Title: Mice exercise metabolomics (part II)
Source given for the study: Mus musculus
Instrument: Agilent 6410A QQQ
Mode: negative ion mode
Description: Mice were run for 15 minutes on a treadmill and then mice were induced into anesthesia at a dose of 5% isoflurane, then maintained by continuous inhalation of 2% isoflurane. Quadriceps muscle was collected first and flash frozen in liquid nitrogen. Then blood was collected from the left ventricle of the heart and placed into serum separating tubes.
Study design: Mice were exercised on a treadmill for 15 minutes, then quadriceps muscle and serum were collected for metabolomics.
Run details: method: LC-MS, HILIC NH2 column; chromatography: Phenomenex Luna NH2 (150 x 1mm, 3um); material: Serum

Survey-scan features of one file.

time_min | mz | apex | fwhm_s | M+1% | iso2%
1.85 | 564.333 | 3.3e3 | 15 | - | -
1.85 | 481.218 | 3.2e3 | 13 | - | -
1.85 | 502.273 | 3.2e3 | 14 | - | -
1.85 | 467.197 | 3.2e3 | 13 | - | -
1.85 | 457.237 | 3.1e3 | 13 | 32 | -
1.85 | 507.330 | 2.8e3 | 12 | - | -
1.85 | 616.293 | 2.4e3 | 9 | - | -
1.85 | 516.304 | 2.4e3 | 16 | - | -
1.85 | 141.018 | 2.3e3 | 13 | - | -
1.85 | 460.258 | 2.2e3 | 12 | - | -
1.85 | 503.288 | 2.1e3 | 18 | - | -
1.85 | 591.303 | 2.0e3 | 7 | - | -
1.85 | 612.274 | 2.0e3 | 12 | - | -
1.85 | 134.895 | 1.9e3 | 9 | - | -
1.86 | 172.958 | 2.6e3 | 24 | - | -
1.86 | 614.290 | 2.6e3 | 14 | - | -
1.86 | 626.346 | 2.6e3 | 23 | - | -
1.86 | 553.331 | 2.5e3 | 14 | - | -
1.86 | 491.235 | 2.2e3 | 12 | - | -
1.86 | 517.271 | 1.7e3 | 10 | - | -
1.86 | 462.273 | 1.5e3 | 11 | - | -
1.88 | 242.177 | 5.5e3 | 16 | - | -
1.88 | 389.288 | 3.7e3 | 15 | - | -
1.88 | 350.306 | 2.9e3 | 19 | 30 | -
1.88 | 410.323 | 2.4e3 | 12 | - | -
1.88 | 478.296 | 1.6e3 | 23 | - | -
1.88 | 1166.798 | 1.5e3 | 12 | 74 | -
1.90 | 415.309 | 4.9e3 | 8 | - | -
1.90 | 412.342 | 3.1e3 | 19 | - | -
1.90 | 391.259 | 2.5e3 | 15 | - | -
1.90 | 404.294 | 2.1e3 | 17 | - | -
1.91 | 486.302 | 2.4e3 | 14 | - | -
1.91 | 709.503 | 1.8e3 | 19 | - | -
1.93 | 461.361 | 3.5e3 | 16 | - | -
1.93 | 388.297 | 1.8e3 | 12 | - | -
1.93 | 667.480 | 1.5e3 | 8 | - | -
1.93 | 524.771 | 1.4e3 | 10 | 81 | -
1.95 | 687.548 | 3.3e3 | 4 | - | -
1.95 | 669.481 | 1.5e3 | 9 | - | -
1.95 | 755.403 | 1.4e3 | 9 | - | -
1.96 | 747.564 | 6.4e3 | 9 | 51 | -
1.96 | 856.595 | 6.0e3 | 13 | - | -
1.96 | 733.549 | 5.6e3 | 11 | - | -
1.96 | 815.596 | 5.1e3 | 6 | - | -
1.96 | 766.545 | 4.9e3 | 13 | 67 | 60
1.96 | 800.576 | 4.7e3 | 10 | 58 | -
1.96 | 735.531 | 4.4e3 | 19 | 57 | -
1.96 | 393.275 | 4.0e3 | 14 | - | -
1.96 | 449.176 | 3.2e3 | 11 | 30 | 44
1.96 | 851.599 | 2.4e3 | 9 | - | -
1.96 | 890.590 | 2.4e3 | 11 | 52 | -
1.96 | 723.508 | 2.2e3 | 15 | - | -
1.96 | 671.475 | 2.2e3 | 13 | - | -
1.96 | 750.541 | 2.0e3 | 12 | 71 | -
1.96 | 810.557 | 1.4e3 | 5 | - | -
1.96 | 722.509 | 1.3e3 | 10 | - | -
1.98 | 653.509 | 6.6e3 | 5 | - | -
1.98 | 831.621 | 6.2e3 | 8 | - | -
1.98 | 788.568 | 5.8e3 | 7 | - | -
1.98 | 655.514 | 5.4e3 | 7 | - | -
1.98 | 629.493 | 5.1e3 | 6 | - | -
1.98 | 734.543 | 5.0e3 | 11 | - | -
1.98 | 627.483 | 4.9e3 | 10 | - | -
1.98 | 616.471 | 4.7e3 | 10 | 36 | -
1.98 | 675.518 | 4.5e3 | 13 | - | -
1.98 | 699.518 | 4.4e3 | 14 | - | -
1.98 | 596.525 | 3.8e3 | 12 | - | -
1.98 | 758.572 | 3.4e3 | 10 | - | -
1.98 | 775.594 | 3.3e3 | 7 | - | -
1.98 | 744.557 | 3.2e3 | 11 | 64 | -
1.98 | 778.570 | 2.8e3 | 9 | 75 | 85
1.98 | 725.520 | 2.8e3 | 12 | - | -
1.98 | 777.577 | 2.7e3 | 9 | - | -
1.98 | 776.580 | 2.6e3 | 8 | - | -
1.98 | 445.365 | 2.5e3 | 17 | 39 | -
1.98 | 812.551 | 2.5e3 | 14 | - | -
1.98 | 878.601 | 2.4e3 | 8 | 51 | 81
1.98 | 785.596 | 1.9e3 | 10 | 67 | -
1.98 | 836.590 | 1.7e3 | 8 | - | -
1.98 | 797.648 | 1.7e3 | 7 | - | -
1.98 | 395.273 | 1.4e3 | 8 | - | -
1.98 | 624.556 | 1.3e3 | 8 | - | -
2.00 | 421.143 | 6.4e3 | 16 | 26 | 37
2.00 | 860.633 | 5.9e3 | 6 | 56 | -
2.00 | 677.533 | 5.9e3 | 11 | - | -
2.00 | 654.544 | 5.4e3 | 11 | - | -
2.00 | 651.507 | 5.2e3 | 13 | - | -
2.00 | 849.636 | 4.6e3 | 11 | - | -
2.00 | 679.553 | 4.0e3 | 14 | - | -
2.00 | 698.558 | 3.7e3 | 4 | - | -
2.00 | 697.483 | 3.7e3 | 16 | - | -
2.00 | 756.552 | 3.4e3 | 13 | 57 | -
2.00 | 726.560 | 3.3e3 | 9 | - | -
2.00 | 884.609 | 2.7e3 | 10 | - | -
2.00 | 600.511 | 2.6e3 | 10 | - | -
2.00 | 631.495 | 2.5e3 | 11 | - | -
2.00 | 835.616 | 2.4e3 | 12 | - | -
2.00 | 767.546 | 2.3e3 | 15 | - | -
2.00 | 694.634 | 2.3e3 | 15 | 50 | -
2.00 | 428.338 | 2.0e3 | 16 | - | -
2.00 | 782.624 | 1.9e3 | 6 | - | -
2.00 | 536.504 | 1.9e3 | 9 | - | -
2.00 | 882.615 | 1.8e3 | 6 | - | -
2.00 | 749.546 | 1.5e3 | 11 | - | -
2.00 | 887.684 | 1.4e3 | 7 | - | -
2.00 | 365.245 | 1.3e3 | 12 | - | -
2.01 | 281.248 | 5.7e3 | 13 | 23 | -
2.01 | 670.588 | 5.4e3 | 14 | 42 | -
2.01 | 706.634 | 5.4e3 | 13 | 46 | -
2.01 | 680.602 | 5.4e3 | 12 | 47 | -
2.01 | 279.233 | 4.8e3 | 13 | 22 | -
2.01 | 708.649 | 4.0e3 | 16 | 50 | 24
2.01 | 646.613 | 3.5e3 | 11 | - | -
2.01 | 770.570 | 3.2e3 | 11 | - | -
2.01 | 620.597 | 2.7e3 | 11 | 48 | -
2.01 | 652.524 | 2.5e3 | 11 | - | -
2.01 | 648.629 | 2.4e3 | 14 | 54 | -
2.01 | 668.576 | 2.3e3 | 12 | 50 | -
2.01 | 784.591 | 2.1e3 | 11 | - | -
2.01 | 728.568 | 1.4e3 | 10 | - | -
2.01 | 810.674 | 1.3e3 | 5 | - | -
2.01 | 809.625 | 1.3e3 | 5 | - | -
2.03 | 415.340 | 4.4e3 | 6 | - | -
2.03 | 700.574 | 2.6e3 | 5 | - | -
2.03 | 678.563 | 2.3e3 | 9 | - | -
2.03 | 334.311 | 2.1e3 | 11 | - | -
2.03 | 704.615 | 1.8e3 | 12 | 51 | -
2.03 | 642.551 | 1.6e3 | 12 | - | -
2.03 | 612.263 | 1.6e3 | 31 | - | -
2.03 | 692.623 | 1.3e3 | 15 | - | -
2.05 | 352.322 | 2.3e3 | 19 | - | -
2.05 | 696.613 | 1.5e3 | 14 | - | -
2.05 | 594.343 | 1.5e3 | 22 | - | -
2.05 | 692.615 | 1.4e3 | 10 | - | -
2.05 | 634.613 | 1.3e3 | 13 | - | -
2.06 | 436.261 | 2.0e3 | 11 | - | -
2.06 | 647.615 | 1.6e3 | 11 | - | -
2.06 | 434.244 | 1.5e3 | 17 | - | -
2.08 | 570.344 | 4.2e3 | 31 | 33 | -
2.08 | 235.173 | 2.1e3 | 18 | - | -
2.11 | 339.233 | 4.4e3 | 13 | - | -
2.11 | 313.120 | 2.3e3 | 22 | - | -
2.11 | 154.948 | 1.3e3 | 49 | - | -
2.18 | 146.025 | 2.2e3 | 16 | - | -
2.25 | 144.047 | 3.6e3 | 12 | - | -
2.25 | 223.027 | 1.9e3 | 31 | - | -
2.30 | 239.060 | 1.3e3 | 23 | - | -
2.35 | 174.056 | 1.7e3 | 17 | - | -
2.35 | 113.055 | 1.3e3 | 8 | - | -
2.38 | 482.324 | 1.4e3 | 6 | 30 | -
2.40 | 982.994 | 3.2e3 | 50 | - | -
2.40 | 129.091 | 1.4e3 | 24 | - | -
2.43 | 397.178 | 3.1e3 | 18 | 26 | -
2.43 | 248.972 | 1.7e3 | 14 | - | -
2.43 | 211.080 | 1.5e3 | 8 | - | -
2.45 | 235.180 | 6.5e3 | 8 | - | -
2.45 | 115.076 | 2.1e3 | 33 | - | -
2.45 | 399.182 | 1.4e3 | 14 | - | -
2.45 | 236.175 | 1.4e3 | 7 | - | -
2.46 | 150.056 | 6.6e3 | 18 | - | -
2.48 | 814.562 | 3.2e3 | 6 | - | -
2.48 | 151.055 | 2.7e3 | 39 | - | -
2.50 | 787.597 | 6.3e3 | 5 | - | -
2.50 | 264.160 | 6.2e3 | 8 | 20 | -
2.50 | 494.326 | 5.6e3 | 7 | 33 | -
2.50 | 734.545 | 5.3e3 | 5 | - | -
2.50 | 857.675 | 5.1e3 | 4 | - | -
2.50 | 626.347 | 5.0e3 | 6 | 43 | -
2.50 | 735.533 | 4.3e3 | 5 | - | -
2.50 | 867.610 | 4.0e3 | 4 | - | -
2.50 | 832.616 | 3.9e3 | 6 | 67 | -
2.50 | 804.587 | 3.8e3 | 5 | 58 | -
2.50 | 815.622 | 3.6e3 | 4 | - | -
2.50 | 687.548 | 3.5e3 | 5 | 41 | -
2.50 | 830.602 | 3.4e3 | 4 | - | -
2.50 | 858.667 | 3.4e3 | 4 | - | -
2.50 | 758.577 | 3.4e3 | 4 | - | -
2.50 | 826.586 | 3.2e3 | 6 | - | -
2.50 | 616.470 | 3.0e3 | 6 | 42 | -
2.50 | 628.354 | 3.0e3 | 8 | 37 | -
2.50 | 838.562 | 2.7e3 | 7 | 57 | -
2.50 | 892.608 | 2.2e3 | 6 | 59 | 78
2.50 | 852.617 | 2.1e3 | 6 | 60 | 86
2.50 | 1054.663 | 2.0e3 | 11 | 87 | 31
2.50 | 463.283 | 1.8e3 | 7 | - | -
2.50 | 829.622 | 1.8e3 | 4 | - | -
2.50 | 797.647 | 1.7e3 | 7 | - | -
2.51 | 566.362 | 6.3e3 | 7 | 35 | -
2.51 | 802.572 | 5.4e3 | 6 | 56 | -
2.51 | 928.569 | 4.8e3 | 4 | 48 | -
2.51 | 569.363 | 4.8e3 | 7 | - | -
2.51 | 1078.708 | 4.3e3 | 4 | - | -
2.51 | 930.584 | 4.1e3 | 5 | 39 | -
2.51 | 538.347 | 4.1e3 | 7 | 41 | -
2.51 | 576.327 | 3.9e3 | 5 | - | -
2.51 | 564.334 | 3.8e3 | 6 | 39 | -
2.51 | 932.601 | 3.7e3 | 6 | 48 | -
2.51 | 600.333 | 3.4e3 | 6 | - | -
2.51 | 1097.677 | 3.4e3 | 4 | 57 | -
2.51 | 942.587 | 3.2e3 | 5 | 55 | -
